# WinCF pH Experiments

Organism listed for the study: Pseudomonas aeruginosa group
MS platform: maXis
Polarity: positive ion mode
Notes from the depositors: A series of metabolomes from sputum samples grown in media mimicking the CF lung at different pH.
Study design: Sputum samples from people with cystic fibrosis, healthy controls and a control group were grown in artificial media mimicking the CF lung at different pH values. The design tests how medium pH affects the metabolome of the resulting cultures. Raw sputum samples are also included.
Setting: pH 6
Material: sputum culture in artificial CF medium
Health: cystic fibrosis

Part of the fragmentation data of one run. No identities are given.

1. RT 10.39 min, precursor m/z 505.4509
124.087;47, 127.083;50, 139.038;58, 148.983;56, 167.039;48, 238.247;49, 253.113;69, 254.283;74, 255.065;47, 256.270;88, 257.265;50, 269.077;50, 283.190;52, 284.294;100, 288.193;58, 301.159;54, 308.331;51, 310.173;53, 319.022;50, 353.198;44, 357.330;54, 423.353;69, 425.266;45, 459.287;59, 465.407;58, 466.072;45, 467.369;53, 503.514;71

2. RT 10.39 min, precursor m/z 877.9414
133.086;8, 162.994;7, 193.108;10, 199.166;7, 229.866;8, 253.123;8, 263.250;10, 276.124;8, 281.147;7, 288.190;7, 311.312;8, 352.895;9, 381.347;8, 393.373;7, 396.430;7, 402.353;9, 436.276;11, 451.258;8, 480.549;21, 481.562;28, 482.531;100, 482.675;8, 483.203;8, 483.536;34, 484.533;17, 510.556;24, 511.563;12, 538.583;10

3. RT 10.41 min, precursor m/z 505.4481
111.052;39, 116.087;41, 121.068;38, 123.040;37, 148.086;33, 149.141;43, 158.966;40, 165.178;38, 203.073;34, 242.283;100, 254.255;38, 254.277;39, 256.267;38, 258.281;84, 266.277;33, 268.298;42, 284.296;39, 286.999;42, 289.178;38, 338.375;33, 356.131;37, 460.522;40, 461.362;37, 463.324;33, 492.548;33, 503.278;34, 503.391;45, 505.448;35

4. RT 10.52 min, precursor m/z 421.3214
108.045;13, 113.096;11, 123.126;9, 124.092;8, 149.019;9, 158.960;9, 163.098;9, 184.886;9, 195.091;8, 197.126;8, 211.087;9, 212.086;10, 233.114;8, 280.031;13, 291.224;7, 308.348;13, 336.294;9, 362.015;7, 363.192;7, 375.284;7, 384.255;7, 401.360;7, 403.298;7, 404.324;8, 419.225;8, 419.297;7, 419.362;9, 421.323;100

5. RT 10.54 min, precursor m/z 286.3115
60.931;8, 130.068;13, 135.093;8, 138.181;7, 146.058;19, 147.067;8, 149.025;8, 154.070;9, 162.059;7, 174.055;16, 175.062;100, 176.070;16, 183.966;11, 186.054;48, 187.090;8, 188.071;14, 191.133;10, 200.069;15, 200.104;13, 201.076;7, 202.082;12, 204.136;7, 214.090;7, 226.148;6, 227.096;9, 233.063;7, 281.237;7, 284.158;7

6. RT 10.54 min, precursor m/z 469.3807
112.071;12, 121.105;9, 123.042;12, 138.909;10, 148.930;9, 158.966;10, 183.166;8, 193.013;14, 201.010;9, 202.858;11, 212.809;10, 218.084;9, 228.071;8, 242.278;26, 243.293;16, 254.288;8, 270.318;8, 283.184;9, 287.176;36, 297.270;10, 307.219;10, 326.220;10, 401.692;11, 420.271;10, 466.253;8, 466.537;51, 467.536;100, 469.376;13

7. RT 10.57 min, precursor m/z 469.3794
96.089;11, 104.970;12, 107.966;11, 109.101;15, 132.102;14, 135.002;23, 155.105;11, 165.089;12, 175.150;17, 183.152;12, 191.185;15, 193.199;11, 220.961;14, 221.003;12, 240.267;20, 242.285;18, 243.294;11, 270.321;11, 287.178;40, 307.668;10, 327.182;10, 332.340;11, 363.401;11, 387.387;12, 466.537;87, 467.282;13, 467.540;100, 469.377;28

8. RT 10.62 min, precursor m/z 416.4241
112.079;14, 137.094;9, 169.102;11, 189.052;7, 205.156;5, 211.138;14, 217.107;9, 265.003;11, 333.235;7, 342.339;7, 359.213;9, 362.146;9, 372.175;10, 375.199;9, 388.259;12, 410.192;8, 414.333;17, 414.426;8, 416.424;100

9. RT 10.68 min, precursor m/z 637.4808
135.117;11, 161.128;12, 164.112;12, 189.155;11, 233.223;11, 247.240;11, 263.236;12, 265.249;17, 274.194;10, 282.277;12, 282.310;11, 286.174;11, 286.305;20, 301.214;21, 302.214;14, 322.381;11, 333.377;12, 334.307;11, 337.281;14, 338.276;12, 355.254;11, 359.261;15, 379.287;12, 398.442;10, 435.435;18, 634.499;26, 635.600;18, 637.478;100

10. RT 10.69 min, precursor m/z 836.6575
110.064;15, 184.073;33, 185.088;16, 216.922;16, 217.857;13, 218.921;14, 261.224;17, 282.294;15, 293.164;19, 301.216;17, 361.202;14, 482.532;18, 483.527;41, 494.568;100, 495.566;25, 497.591;14, 510.561;51, 511.562;21, 522.590;14, 526.318;13, 536.435;16, 559.475;15, 561.400;15, 575.475;14, 638.506;14, 708.748;21, 794.017;16, 836.660;62

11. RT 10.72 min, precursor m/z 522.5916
135.003;13, 162.051;10, 171.114;11, 226.248;10, 247.195;13, 250.252;11, 250.296;13, 254.283;11, 257.267;12, 261.160;10, 268.312;15, 280.313;17, 281.132;11, 284.294;13, 313.162;11, 336.286;9, 337.378;14, 367.324;10, 371.374;10, 373.199;11, 382.371;10, 387.171;10, 406.323;11, 482.526;11, 483.536;16, 506.516;10, 507.527;10, 522.596;100

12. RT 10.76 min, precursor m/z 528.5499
121.063;10, 122.960;10, 140.144;13, 144.008;14, 147.082;12, 177.110;10, 221.233;10, 233.093;17, 233.126;13, 258.274;9, 260.170;23, 283.123;15, 313.057;9, 322.339;10, 413.302;11, 428.311;9, 469.196;10, 485.415;14, 487.028;11, 487.384;10, 508.536;9, 509.401;10, 525.375;12, 525.501;10, 525.585;11, 526.530;33, 526.589;9, 528.552;100
